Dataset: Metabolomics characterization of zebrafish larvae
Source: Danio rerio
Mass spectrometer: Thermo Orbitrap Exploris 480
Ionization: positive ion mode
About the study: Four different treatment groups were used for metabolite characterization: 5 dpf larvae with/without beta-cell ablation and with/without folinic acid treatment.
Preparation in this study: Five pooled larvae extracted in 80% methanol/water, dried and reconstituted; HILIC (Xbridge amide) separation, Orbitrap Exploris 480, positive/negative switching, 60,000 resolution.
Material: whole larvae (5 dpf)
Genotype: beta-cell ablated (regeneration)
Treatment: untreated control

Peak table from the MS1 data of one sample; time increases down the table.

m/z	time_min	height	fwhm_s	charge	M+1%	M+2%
489.315	2.93	1.2e5	5	2	65	-
324.130	2.93	1.1e5	7	-	-	-
89.107	2.93	9.1e4	19	-	-	-
346.310	2.93	8.8e4	4	-	-	-
226.129	2.94	3.0e5	17	-	-	-
401.262	2.94	2.0e5	5	2	41	-
445.288	2.94	1.8e5	5	-	-	-
423.275	2.94	1.8e5	5	2	45	-
330.228	2.94	1.7e5	4	-	-	-
379.249	2.94	1.3e5	5	2	48	-
165.051	2.94	1.3e5	15	-	-	-
346.132	2.94	1.1e5	5	-	-	-
277.158	2.94	1.1e5	3	-	-	-
382.259	2.94	1.1e5	4	-	-	-
356.352	2.94	8.5e4	4	-	-	-
357.236	2.94	8.1e4	5	-	-	-
608.386	2.95	3.4e5	7	1	30	-
652.412	2.95	2.8e5	5	1	36	-
432.134	2.95	2.7e5	4	-	-	-
330.337	2.95	2.3e5	5	1	21	-
317.305	2.95	2.0e5	18	1	23	-
245.186	2.95	1.7e5	4	-	-	-
696.438	2.95	1.6e5	5	-	-	-
443.273	2.95	1.1e5	4	-	-	-
238.094	2.95	1.0e5	17	-	-	-
310.311	2.95	9.6e4	9	-	-	-
511.328	2.95	8.1e4	5	-	-	-
740.464	2.95	7.8e4	5	-	-	-
850.560	2.96	1.9e5	21	1	49	-
763.532	2.96	1.9e5	19	-	-	-
302.086	2.96	1.8e5	19	-	-	-
399.246	2.96	1.5e5	7	2	52	-
421.259	2.96	1.4e5	7	2	49	-
736.432	2.96	1.2e5	6	-	-	-
364.142	2.96	9.9e4	10	-	-	-
377.233	2.96	9.0e4	7	-	-	-
350.121	2.96	8.6e4	9	-	-	-
564.359	2.97	4.0e5	9	1	23	-
692.407	2.97	1.5e5	8	1	40	-
184.133	2.97	9.7e4	17	-	-	-
202.144	2.98	8.6e4	16	-	-	-
316.212	2.99	6.9e5	4	1	17	-
604.355	2.99	2.2e5	12	1	31	-
788.546	2.99	2.2e5	24	-	-	-
648.380	2.99	1.8e5	10	1	39	-
334.059	2.99	1.0e5	15	-	-	-
476.307	3.01	6.4e5	20	1	21	6
746.534	3.01	4.6e5	20	-	-	-
72.081	3.01	1.0e5	39	-	-	-
855.579	3.01	8.3e4	16	-	-	-
321.156	3.02	8.4e4	6	-	-	-
263.142	3.03	2.1e5	4	-	-	-
747.537	3.04	2.0e5	18	-	-	-
880.591	3.05	2.4e5	19	1	49	-
560.328	3.05	2.0e5	22	1	34	-
603.535	3.05	1.8e5	20	1	47	-
854.575	3.05	1.5e5	24	-	-	-
629.548	3.05	9.9e4	21	-	-	-
371.228	3.06	2.1e5	23	-	-	-
231.084	3.06	1.5e5	18	-	-	-
274.274	3.06	1.5e5	9	1	22	-
524.452	3.06	8.6e4	18	-	-	-
302.207	3.06	8.0e4	18	-	-	-
97.040	3.07	1.7e5	27	-	-	-
277.138	3.09	8.8e4	22	-	-	-
387.112	3.10	9.4e4	14	-	-	-
215.139	3.11	9.9e4	8	-	-	-
372.275	3.11	9.6e4	11	-	-	-
355.070	3.11	8.3e4	17	-	-	-
704.487	3.12	7.7e4	19	-	-	-
419.373	3.14	1.5e5	15	-	-	-
480.426	3.14	1.4e5	18	1	32	-
546.488	3.14	1.0e5	28	1	37	-
870.564	3.14	9.6e4	18	-	-	-
628.195	3.15	6.2e5	17	1	59	42
436.400	3.15	3.2e5	16	1	30	-
328.233	3.15	1.2e5	19	-	-	-
371.101	3.17	1.5e5	15	1	32	20
678.471	3.17	1.5e5	25	-	-	-
420.405	3.17	1.3e5	15	1	27	-
301.205	3.18	4.6e5	31	-	-	-
376.350	3.18	2.4e5	17	-	-	-
397.329	3.18	1.3e5	15	-	-	-
469.400	3.18	1.0e5	21	1	27	-
124.087	3.20	3.4e5	3	-	-	-
346.234	3.20	1.6e5	12	-	-	-
190.065	3.22	3.9e5	27	-	-	-
252.109	3.22	2.1e5	50	-	-	-
732.481	3.22	8.2e4	16	-	-	-
89.060	3.23	1.6e5	6	-	-	-
156.077	3.23	8.3e4	29	-	-	-
864.575	3.25	4.7e5	21	1	53	-
345.232	3.25	3.6e5	36	-	-	-
284.207	3.26	6.0e5	19	1	15	-
443.385	3.26	3.5e5	18	-	-	-
282.117	3.26	1.7e5	31	-	-	-
840.569	3.26	1.6e5	39	1	47	-
247.094	3.26	1.1e5	44	-	-	-
328.205	3.26	9.3e4	30	-	-	-
321.131	3.26	9.3e4	14	-	-	-
314.217	3.26	8.9e4	23	-	-	-
446.375	3.26	8.4e4	16	-	-	-
679.475	3.26	8.2e4	21	-	-	-
873.584	3.26	7.9e4	16	1	58	-
226.165	3.29	5.4e5	21	-	-	-
89.060	3.29	2.8e5	5	-	-	-
454.389	3.30	3.0e5	14	1	28	-
872.580	3.30	1.4e5	17	-	-	-
444.388	3.30	1.1e5	16	-	-	-
101.071	3.33	2.7e5	4	-	-	-
866.581	3.35	8.8e4	23	-	-	-
89.071	3.35	8.8e4	23	-	-	-
898.595	3.36	3.4e5	14	-	-	-
788.667	3.36	8.1e4	13	-	-	-
108.056	3.37	6.4e5	28	-	-	-
327.201	3.37	6.1e5	33	-	-	-
305.157	3.37	4.9e5	19	1	13	-
277.105	3.37	3.9e5	5	-	-	-
270.191	3.37	3.7e5	23	1	15	-
233.079	3.37	3.3e5	20	-	-	-
449.801	3.37	3.0e5	3	2	65	-
213.153	3.37	2.5e5	23	-	-	-
414.358	3.37	2.1e5	19	-	-	-
349.183	3.37	1.7e5	25	-	-	-
471.416	3.37	1.7e5	10	1	28	-
132.102	3.37	1.7e5	40	-	-	-
195.132	3.37	1.7e5	21	-	-	-
116.071	3.37	1.4e5	36	-	-	-
830.557	3.37	1.3e5	12	-	-	-
762.492	3.37	1.1e5	9	-	-	-
455.371	3.37	1.1e5	5	-	-	-
794.593	3.37	1.1e5	18	1	48	-
393.210	3.37	9.5e4	25	-	-	-
442.389	3.37	9.5e4	11	-	-	-
323.170	3.37	9.0e4	25	-	-	-
129.066	3.37	9.0e4	20	-	-	-
538.468	3.37	8.8e4	18	1	40	-
779.572	3.37	8.2e4	28	-	-	-
246.243	3.37	7.6e4	21	-	-	-
899.599	3.39	2.0e5	14	-	-	-
817.651	3.39	9.4e4	47	-	-	-
791.563	3.40	3.6e5	22	1	31	-
856.547	3.40	1.2e5	11	1	53	-
652.354	3.40	8.3e4	14	-	-	-
89.060	3.43	4.3e5	6	-	-	-
605.551	3.45	1.8e5	22	-	-	-
195.113	3.45	1.4e5	25	-	-	-
746.499	3.45	1.1e5	12	-	-	-
459.309	3.45	9.8e4	5	-	-	-
479.847	3.45	8.8e4	10	-	-	-
182.139	3.47	1.6e5	10	-	-	-
108.056	3.50	7.6e5	17	1	6	-
790.560	3.50	7.3e5	22	-	-	-
638.337	3.50	7.2e5	12	1	39	8
89.060	3.50	6.8e5	7	-	-	-
118.086	3.50	6.4e5	42	-	-	-
621.311	3.50	5.9e5	5	1	36	-
136.062	3.50	5.7e5	51	-	-	-
433.389	3.50	5.0e5	14	1	27	-
177.112	3.50	5.0e5	23	-	-	-
216.087	3.50	4.9e5	18	1	10	-
133.086	3.50	3.6e5	23	-	-	-
268.104	3.50	3.6e5	48	-	-	-
389.258	3.50	3.2e5	40	-	-	-
590.322	3.50	2.6e5	12	1	26	-
183.149	3.50	2.5e5	22	-	-	-
494.442	3.50	2.4e5	14	1	23	-
472.275	3.50	2.4e5	13	-	-	-
800.522	3.50	2.3e5	10	1	32	-
346.331	3.50	2.3e5	21	1	33	-
464.386	3.50	2.2e5	8	1	25	-
279.144	3.50	2.1e5	18	-	-	-
572.371	3.50	2.0e5	13	1	44	-
852.604	3.50	2.0e5	11	-	-	-
241.153	3.50	2.0e5	24	-	-	-
734.537	3.50	2.0e5	3	-	-	-
706.508	3.50	1.9e5	23	1	41	-
428.249	3.50	1.8e5	28	-	-	-
203.139	3.50	1.8e5	15	-	-	-
227.175	3.50	1.7e5	25	-	-	-
87.625	3.50	1.6e5	24	-	-	-
247.166	3.50	1.5e5	19	-	-	-
384.223	3.50	1.5e5	12	-	-	-
148.039	3.50	1.4e5	48	-	-	-
318.181	3.50	1.4e5	22	-	-	-
882.609	3.50	1.4e5	20	-	-	-
664.456	3.50	1.4e5	23	-	-	-
185.038	3.50	1.4e5	20	-	-	-
648.380	3.50	1.4e5	24	-	-	-
598.387	3.50	1.4e5	7	1	48	-
596.371	3.50	1.3e5	9	-	-	-
196.154	3.50	1.3e5	16	-	-	-
666.369	3.50	1.3e5	14	1	54	-
146.064	3.50	1.2e5	46	-	-	-
788.655	3.50	1.2e5	13	-	-	-
788.667	3.50	1.2e5	33	-	-	-
809.583	3.50	1.2e5	5	-	-	-
776.507	3.50	1.1e5	12	-	-	-
406.389	3.50	1.1e5	3	-	-	-
258.181	3.50	1.1e5	6	-	-	-
313.075	3.50	1.1e5	34	-	-	-
606.554	3.50	1.1e5	8	-	-	-
663.454	3.50	1.1e5	13	-	-	-
568.398	3.50	1.1e5	18	-	-	-
391.284	3.50	1.0e5	16	-	-	-
239.165	3.50	9.9e4	8	-	-	-
285.098	3.50	9.5e4	30	-	-	-
137.047	3.50	9.4e4	15	-	-	-
482.421	3.50	9.0e4	3	-	-	-
765.556	3.50	8.9e4	11	-	-	-
247.210	3.50	8.7e4	4	-	-	-
372.311	3.50	8.6e4	9	-	-	-
130.086	3.50	8.3e4	18	-	-	-
174.112	3.50	8.3e4	15	-	-	-
346.055	3.50	8.2e4	40	-	-	-
340.197	3.50	8.2e4	27	-	-	-
836.611	3.50	7.8e4	8	-	-	-
747.501	3.50	7.8e4	8	-	-	-
415.254	3.50	7.7e4	7	-	-	-
195.134	3.53	8.3e4	6	-	-	-
244.081	3.54	2.8e5	14	-	-	-
481.348	3.56	1.1e5	11	-	-	-
190.097	3.60	6.8e5	32	1	9	-
480.345	3.60	5.1e5	11	-	-	-
544.339	3.60	4.6e5	17	1	34	-
675.676	3.60	3.9e5	9	1	64	16
449.802	3.60	2.5e5	5	2	48	-
784.491	3.60	1.9e5	16	-	-	-
528.308	3.60	1.3e5	18	-	-	-
208.097	3.60	1.2e5	22	-	-	-
746.570	3.60	1.2e5	56	-	-	-
267.156	3.60	8.9e4	10	-	-	-
383.400	3.60	8.8e4	5	-	-	-
853.604	3.60	8.3e4	12	-	-	-
230.140	3.60	7.7e4	18	-	-	-
184.073	3.61	2.1e5	13	-	-	-
182.081	3.61	1.6e5	11	-	-	-
225.095	3.61	9.1e4	24	-	-	-
222.110	3.61	9.1e4	6	-	-	-
464.314	3.61	9.0e4	10	-	-	-
425.801	3.61	8.4e4	5	-	-	-
236.092	3.61	8.1e4	8	-	-	-
590.382	3.62	1.4e5	8	-	-	-
186.058	3.62	9.6e4	18	-	-	-
548.371	3.63	4.3e5	11	1	34	-
364.100	3.63	1.3e5	12	-	-	-
412.794	3.63	1.1e5	6	-	-	-
222.084	3.64	9.4e4	8	-	-	-
178.086	3.64	8.2e4	16	-	-	-
121.076	3.65	1.5e5	14	-	-	-
824.578	3.65	1.0e5	22	1	53	-
79.021	3.67	2.5e5	16	-	-	-
188.103	3.68	2.0e5	23	-	-	-
466.329	3.69	2.7e5	9	-	-	-
546.355	3.69	2.5e5	18	1	29	-
798.565	3.69	1.1e5	11	-	-	-
785.494	3.69	1.0e5	15	-	-	-
522.396	3.69	8.9e4	10	-	-	-
452.314	3.69	8.6e4	9	-	-	-
537.374	3.70	8.9e4	8	-	-	-
522.407	3.70	8.9e4	14	-	-	-
252.144	3.72	9.5e4	19	-	-	-
408.791	3.72	8.6e4	10	-	-	-
536.371	3.73	2.8e5	11	-	-	-
94.729	3.75	1.6e5	7	-	-	-
756.518	3.75	1.0e5	12	-	-	-
94.840	3.75	8.3e4	7	-	-	-
527.381	3.79	1.4e5	9	-	-	-
873.075	3.79	8.4e4	11	-	-	-
538.387	3.80	5.7e5	12	1	28	7
740.522	3.80	1.1e5	12	1	47	-
478.329	3.80	1.0e5	11	-	-	-
524.423	3.80	9.2e4	9	-	-	-
709.073	3.81	7.3e5	16	1	9	-
82.053	3.81	5.2e5	26	-	-	-
124.087	3.81	1.9e5	20	-	-	-
707.076	3.81	1.8e5	14	-	-	-
508.377	3.81	1.4e5	11	-	-	-
712.068	3.81	1.3e5	10	-	-	-
714.065	3.82	1.6e5	14	-	-	-
336.053	3.82	7.9e4	15	-	-	-
717.061	3.84	7.7e5	15	1	6	45
85.076	3.84	6.1e5	3	-	-	-
94.840	3.85	1.7e5	5	-	-	-
548.334	3.85	1.1e5	12	-	-	-
285.047	3.85	9.1e4	12	-	-	-
497.391	3.85	8.9e4	9	-	-	-
499.349	3.86	3.6e5	12	1	13	-
496.292	3.86	2.8e5	12	-	-	-
177.043	3.86	1.6e5	14	-	-	-
338.050	3.86	1.5e5	14	-	-	-
496.278	3.86	1.5e5	10	-	-	-
708.496	3.86	9.5e4	6	-	-	-
224.092	3.87	7.1e5	24	-	-	-
518.322	3.87	5.8e5	14	1	27	-
802.538	3.87	5.6e5	24	1	48	-
496.302	3.87	2.7e5	5	-	-	-
234.062	3.87	2.4e5	35	-	-	-
510.390	3.87	1.8e5	8	-	-	-
480.343	3.87	1.8e5	10	1	25	-
500.277	3.87	1.7e5	17	-	-	-
179.040	3.87	1.6e5	14	-	-	-
212.092	3.87	1.5e5	9	-	-	-
340.047	3.87	1.4e5	12	-	-	-
574.318	3.87	1.3e5	9	-	-	-
721.055	3.87	1.3e5	14	-	-	-
506.324	3.87	1.3e5	9	1	42	-
492.309	3.87	8.7e4	8	-	-	-
188.128	3.89	3.6e5	22	1	13	-
216.123	3.90	3.6e5	17	1	10	-
483.361	3.90	3.5e5	9	-	-	-
300.202	3.90	3.3e5	3	-	-	-
787.669	3.90	2.5e5	42	-	-	-
508.457	3.90	2.5e5	16	1	32	27
388.254	3.90	2.5e5	3	-	-	-
484.436	3.90	2.1e5	12	-	-	-
428.373	3.90	1.5e5	3	-	-	-
235.118	3.90	1.4e5	24	-	-	-
87.625	3.90	1.4e5	27	-	-	-
400.342	3.90	1.3e5	4	-	-	-
663.454	3.90	1.2e5	5	-	-	-
426.809	3.90	1.0e5	3	-	-	-
334.059	3.90	8.9e4	12	-	-	-
413.801	3.90	8.2e4	10	2	62	-
206.067	3.90	8.1e4	36	-	-	-
388.228	3.90	7.9e4	5	-	-	-
504.306	3.93	2.9e5	7	1	25	-
296.096	3.93	2.9e5	10	1	13	-
101.071	3.93	2.6e5	3	-	-	-
121.040	3.93	1.8e5	5	-	-	-
435.815	3.93	8.5e4	12	2	55	-
606.450	3.94	4.5e5	8	1	39	-
464.314	3.94	1.2e5	10	-	-	-
145.097	3.94	9.2e4	5	-	-	-
82.053	3.95	5.4e5	5	-	-	-
345.087	3.95	5.3e5	11	1	28	-
221.092	3.95	1.8e5	12	-	-	-
341.305	3.95	1.6e5	8	-	-	-
194.057	3.95	1.4e5	13	-	-	-
170.118	3.96	5.5e5	21	-	-	-
223.096	3.96	4.3e5	20	-	-	-
165.064	3.96	4.0e5	20	1	9	-
580.434	3.96	2.3e5	7	1	30	-
478.293	3.96	2.1e5	12	1	29	-
463.128	3.96	1.8e5	16	1	26	-
852.662	3.96	9.1e4	13	-	-	-
538.423	3.96	7.8e4	7	-	-	-
313.274	3.97	1.0e5	6	-	-	-
214.082	3.97	9.2e4	14	-	-	-
476.275	3.98	1.1e5	9	-	-	-
852.468	3.98	8.9e4	7	-	-	-
151.061	3.98	8.4e4	18	-	-	-
252.073	3.99	4.4e5	33	-	-	-
358.113	3.99	2.1e5	33	-	-	-
276.146	3.99	1.3e5	15	-	-	-
260.054	3.99	1.0e5	10	-	-	-
468.343	3.99	8.3e4	7	-	-	-
267.156	4.01	2.3e5	11	1	14	-
222.110	4.01	1.5e5	9	-	-	-
222.084	4.01	1.2e5	8	-	-	-
97.620	4.01	1.1e5	6	-	-	-
244.081	4.02	6.1e5	12	-	-	-
94.729	4.02	4.8e5	22	-	-	-
94.841	4.02	2.5e5	17	-	-	-
202.180	4.02	1.8e5	37	-	-	-
826.594	4.02	1.4e5	20	1	47	-
874.536	4.02	1.4e5	14	1	58	-
736.527	4.02	1.3e5	23	1	49	-
253.141	4.02	1.0e5	13	-	-	-
150.055	4.03	3.2e5	14	-	-	-
580.361	4.03	1.8e5	8	1	27	-
233.149	4.03	1.4e5	14	-	-	-
196.104	4.03	1.1e5	23	-	-	-
314.119	4.03	1.1e5	29	-	-	-
94.727	4.03	1.0e5	22	-	-	-
726.507	4.03	8.1e4	29	1	52	-
340.103	4.03	7.7e4	14	-	-	-
440.314	4.05	1.3e5	8	1	19	-
316.065	4.05	1.1e5	16	-	-	-
168.065	4.06	6.3e5	17	-	-	-
169.043	4.07	6.6e5	20	1	9	5
568.340	4.08	7.8e5	3	-	-	-
300.202	4.08	2.0e5	3	-	-	-
523.357	4.08	2.0e5	4	-	-	-
344.228	4.08	1.7e5	3	-	-	-
283.175	4.08	1.3e5	3	-	-	-
297.080	4.08	1.1e5	45	-	-	-
311.110	4.08	1.1e5	28	-	-	-
243.134	4.08	1.1e5	27	-	-	-
97.731	4.08	1.1e5	7	-	-	-
530.380	4.08	8.5e4	10	-	-	-
387.112	4.08	7.6e4	10	-	-	-
302.086	4.10	1.0e5	18	-	-	-
853.604	4.12	1.6e5	16	-	-	-
512.371	4.13	3.2e5	8	1	32	-
197.096	4.13	1.2e5	23	-	-	-
403.378	4.14	1.0e5	26	-	-	-
92.948	4.18	1.2e5	8	-	-	-
194.097	4.19	1.9e5	25	-	-	-
330.060	4.19	8.3e4	50	-	-	-
